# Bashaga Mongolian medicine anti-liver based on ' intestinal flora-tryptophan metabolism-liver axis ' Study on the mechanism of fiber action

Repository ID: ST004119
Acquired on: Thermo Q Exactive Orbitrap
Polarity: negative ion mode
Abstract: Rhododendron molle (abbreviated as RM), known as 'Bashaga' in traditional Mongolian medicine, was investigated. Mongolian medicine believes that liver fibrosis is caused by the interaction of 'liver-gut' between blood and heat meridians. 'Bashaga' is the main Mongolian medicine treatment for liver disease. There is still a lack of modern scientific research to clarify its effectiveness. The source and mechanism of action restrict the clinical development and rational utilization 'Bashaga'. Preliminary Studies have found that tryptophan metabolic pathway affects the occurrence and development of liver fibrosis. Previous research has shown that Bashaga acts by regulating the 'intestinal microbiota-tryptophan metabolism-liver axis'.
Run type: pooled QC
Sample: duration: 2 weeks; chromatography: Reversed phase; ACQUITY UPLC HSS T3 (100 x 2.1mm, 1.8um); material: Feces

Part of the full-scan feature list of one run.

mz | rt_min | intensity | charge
132.8989 | 7.14 | 1.1e5 | -
637.1798 | 7.14 | 8.7e4 | -
540.3018 | 7.14 | 8.5e4 | -
137.8906 | 7.14 | 7.4e4 | -
255.2320 | 7.17 | 4.8e5 | -
374.2087 | 7.17 | 3.2e5 | -
699.3803 | 7.17 | 2.7e5 | -
595.1849 | 7.17 | 2.4e5 | -
573.3789 | 7.17 | 2.0e5 | -
510.2369 | 7.17 | 1.7e5 | -
588.2533 | 7.17 | 1.6e5 | -
592.1956 | 7.17 | 1.2e5 | -
113.0695 | 7.17 | 9.6e4 | -
716.3705 | 7.17 | 9.6e4 | -
622.2323 | 7.17 | 9.2e4 | -
475.3062 | 7.17 | 8.9e4 | -
190.0138 | 7.17 | 8.3e4 | -
564.2551 | 7.17 | 6.5e4 | -
539.3029 | 7.17 | 6.5e4 | -
375.2008 | 7.17 | 6.2e4 | -
541.3725 | 7.17 | 3.7e4 | -
194.9235 | 7.17 | 2.5e4 | -
725.3956 | 7.21 | 4.2e5 | -
564.3323 | 7.21 | 2.0e5 | -
497.2890 | 7.21 | 1.2e5 | -
495.2780 | 7.21 | 7.4e4 | -
143.9378 | 7.21 | 6.8e4 | -
102.9474 | 7.25 | 5.0e5 | -
279.2328 | 7.25 | 3.4e5 | -
323.2227 | 7.25 | 2.9e5 | -
144.9422 | 7.25 | 1.5e5 | -
188.9323 | 7.25 | 1.1e5 | -
612.2605 | 7.28 | 3.9e5 | 1
640.2550 | 7.28 | 3.7e5 | 1
686.2605 | 7.28 | 3.1e5 | -
947.6093 | 7.28 | 2.5e5 | -
625.3081 | 7.28 | 1.5e5 | -
657.2450 | 7.28 | 1.1e5 | -
371.1527 | 7.28 | 9.0e4 | -
299.8241 | 7.28 | 4.4e4 | -
425.2308 | 7.32 | 1.2e5 | -
469.2956 | 7.32 | 9.3e4 | -
642.4659 | 7.32 | 2.6e4 | -
471.3115 | 7.35 | 4.6e5 | 1
124.8900 | 7.35 | 3.0e5 | -
149.9120 | 7.35 | 2.5e5 | -
537.2889 | 7.35 | 1.9e5 | 1
580.3274 | 7.35 | 1.9e5 | -
180.8988 | 7.35 | 1.6e5 | -
178.9150 | 7.35 | 1.3e5 | -
315.2542 | 7.35 | 1.3e5 | -
291.1964 | 7.35 | 1.3e5 | -
466.2935 | 7.35 | 1.3e5 | -
325.8540 | 7.35 | 1.0e5 | -
136.9086 | 7.35 | 9.8e4 | -
370.8389 | 7.35 | 7.5e4 | -
507.3319 | 7.35 | 7.3e4 | -
314.8174 | 7.35 | 6.9e4 | -
477.3218 | 7.35 | 6.5e4 | -
453.3219 | 7.35 | 5.4e4 | -
492.7707 | 7.35 | 5.3e4 | -
459.3117 | 7.35 | 5.2e4 | -
655.3464 | 7.35 | 4.5e4 | -
182.8958 | 7.35 | 4.2e4 | -
404.8459 | 7.35 | 4.0e4 | -
116.0241 | 7.35 | 3.7e4 | -
211.9206 | 7.35 | 3.3e4 | -
296.8509 | 7.35 | 3.3e4 | -
220.8339 | 7.35 | 3.2e4 | -
287.7984 | 7.35 | 2.9e4 | -
295.9222 | 7.35 | 2.8e4 | -
245.9031 | 7.35 | 2.6e4 | -
316.8143 | 7.35 | 2.4e4 | -
178.9227 | 7.35 | 2.4e4 | -
177.0911 | 7.35 | 2.3e4 | -
207.9179 | 7.39 | 4.4e5 | -
307.8559 | 7.39 | 4.3e5 | -
180.9181 | 7.39 | 3.7e5 | -
213.9160 | 7.39 | 3.6e5 | -
324.8459 | 7.39 | 3.5e5 | -
186.8968 | 7.39 | 3.1e5 | -
103.9189 | 7.39 | 2.7e5 | -
163.9278 | 7.39 | 2.7e5 | -
239.9032 | 7.39 | 2.6e5 | -
170.8831 | 7.39 | 2.5e5 | -
308.8640 | 7.39 | 2.2e5 | -
473.3277 | 7.39 | 1.9e5 | 1
104.9267 | 7.39 | 1.4e5 | -
262.8582 | 7.39 | 1.4e5 | -
240.9017 | 7.39 | 1.4e5 | -
482.7892 | 7.39 | 1.3e5 | 1
353.8485 | 7.39 | 1.2e5 | -
297.8270 | 7.39 | 1.2e5 | -
352.8535 | 7.39 | 1.2e5 | -
209.9484 | 7.39 | 1.1e5 | -
659.5098 | 7.39 | 1.1e5 | 1
349.8670 | 7.39 | 1.1e5 | -
554.7181 | 7.39 | 1.1e5 | -
334.8633 | 7.39 | 9.4e4 | -
249.8486 | 7.39 | 9.2e4 | -
